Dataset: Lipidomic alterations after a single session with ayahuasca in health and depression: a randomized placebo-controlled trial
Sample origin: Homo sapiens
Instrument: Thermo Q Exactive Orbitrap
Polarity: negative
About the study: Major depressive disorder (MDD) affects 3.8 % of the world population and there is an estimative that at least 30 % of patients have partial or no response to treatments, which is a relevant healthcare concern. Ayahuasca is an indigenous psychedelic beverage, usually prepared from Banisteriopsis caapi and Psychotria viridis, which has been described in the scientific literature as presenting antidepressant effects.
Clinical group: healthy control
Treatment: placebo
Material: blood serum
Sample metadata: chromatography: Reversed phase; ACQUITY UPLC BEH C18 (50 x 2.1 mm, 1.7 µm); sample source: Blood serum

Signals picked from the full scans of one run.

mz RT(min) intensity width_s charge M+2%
146.9183 7.63 7.1e4 22 - -
141.0115 7.65 2.5e5 38 - -
146.9598 7.65 1.2e5 13 - -
393.9047 7.65 1.2e5 21 - -
372.8655 7.65 1.0e5 35 - -
334.9928 7.65 7.9e4 21 - -
146.9707 7.67 9.8e4 13 - -
365.8884 7.67 9.5e4 25 - -
213.1134 7.67 7.6e4 15 - -
122.0328 7.68 9.4e4 123 - -
405.2133 7.68 7.1e4 6 - -
155.1077 7.70 1.1e5 35 - -
433.9555 7.70 8.9e4 21 - -
389.0767 7.70 8.1e4 13 - -
146.9718 7.71 1.4e5 19 - -
165.0407 7.71 8.9e4 26 - -
301.1656 7.71 7.8e4 21 - -
336.8938 7.72 7.4e4 18 - -
508.8129 7.73 8.1e4 13 - -
218.9632 7.73 8.1e4 10 - -
494.8276 7.73 7.3e4 15 - -
253.1445 7.75 8.8e4 22 - -
418.9132 7.75 7.8e4 15 - -
225.1132 7.76 8.3e4 19 - -
149.0607 7.76 7.5e4 18 - -
269.0132 7.77 8.0e4 6 - -
361.1866 7.77 7.5e4 10 - -
230.9344 7.77 7.0e4 7 - -
320.9969 7.78 7.3e4 10 - -
251.1482 7.78 7.1e4 10 - -
512.8381 7.79 1.1e5 37 - -
406.9361 7.79 7.0e4 27 - -
330.9561 7.81 1.4e5 84 - -
356.9765 7.81 7.8e4 11 - -
352.9487 7.82 1.2e5 57 - -
146.9718 7.82 1.0e5 4 - -
396.9829 7.82 7.6e4 10 - -
165.0192 7.82 7.6e4 4 - -
234.9285 7.82 7.4e4 36 - -
301.1292 7.83 1.0e5 13 - -
255.9606 7.83 9.6e4 18 - -
410.1628 7.83 9.0e4 27 - -
393.1713 7.83 7.7e4 10 - -
178.0955 7.84 1.2e5 58 - -
332.8839 7.84 1.0e5 27 - -
183.0046 7.84 7.4e4 10 - -
299.1864 7.84 7.2e4 16 - -
275.0263 7.86 1.2e5 30 - -
113.0608 7.86 1.0e5 30 - -
280.2364 7.86 9.4e4 10 - -
129.0194 7.87 1.2e5 35 - -
118.0411 7.87 1.0e5 5 - -
224.0233 7.87 8.2e4 28 - -
259.1552 7.87 7.5e4 21 - -
568.2263 7.88 1.5e5 18 - -
187.1340 7.88 1.1e5 4 - -
580.3622 7.88 1.1e5 10 - -
245.1031 7.88 8.9e4 46 - -
225.1496 7.88 8.1e4 10 - -
419.2286 7.88 8.1e4 6 - -
545.2846 7.91 9.0e4 5 - -
285.2074 7.91 8.5e4 35 - -
418.9133 7.91 8.3e4 5 - -
283.1915 7.92 1.0e5 25 - -
494.8272 7.92 9.2e4 4 - -
816.5760 7.92 8.6e4 7 - -
116.0798 7.92 8.4e4 29 - -
259.1188 7.93 1.0e5 47 - -
424.8567 7.93 1.0e5 4 - -
149.0607 7.93 8.7e4 7 - -
465.2630 7.94 1.9e5 8 - -
213.0155 7.94 1.0e5 21 - -
371.1705 7.94 9.9e4 12 - -
459.2611 7.94 9.7e4 7 - -
434.9320 7.94 8.4e4 7 - -
475.2537 7.94 7.5e4 5 - -
359.2075 7.94 7.1e4 10 - -
433.2089 7.95 8.6e4 7 - -
654.8092 7.95 7.9e4 4 - -
231.0873 7.95 7.5e4 44 - -
271.2280 7.97 1.4e5 38 - -
271.1189 7.97 1.3e5 27 - -
465.5806 7.98 1.3e5 8 - -
572.8044 7.98 9.6e4 35 - -
200.9451 7.98 8.7e4 8 - -
376.8913 7.98 8.6e4 24 - -
467.2862 7.99 2.5e5 14 - -
227.1289 7.99 1.6e5 11 - -
661.5497 7.99 1.1e5 7 - -
597.2554 7.99 1.1e5 7 - -
569.2226 7.99 1.1e5 35 - -
229.1444 7.99 1.0e5 38 - -
301.0777 7.99 1.0e5 26 - -
626.2354 7.99 8.5e4 10 - -
227.0923 7.99 7.7e4 7 - -
229.0447 7.99 7.1e4 5 - -
141.0114 8.00 2.6e5 11 - -
241.1808 8.00 1.2e5 25 - -
365.0317 8.00 8.4e4 15 - -
465.0409 8.02 1.9e5 10 - -
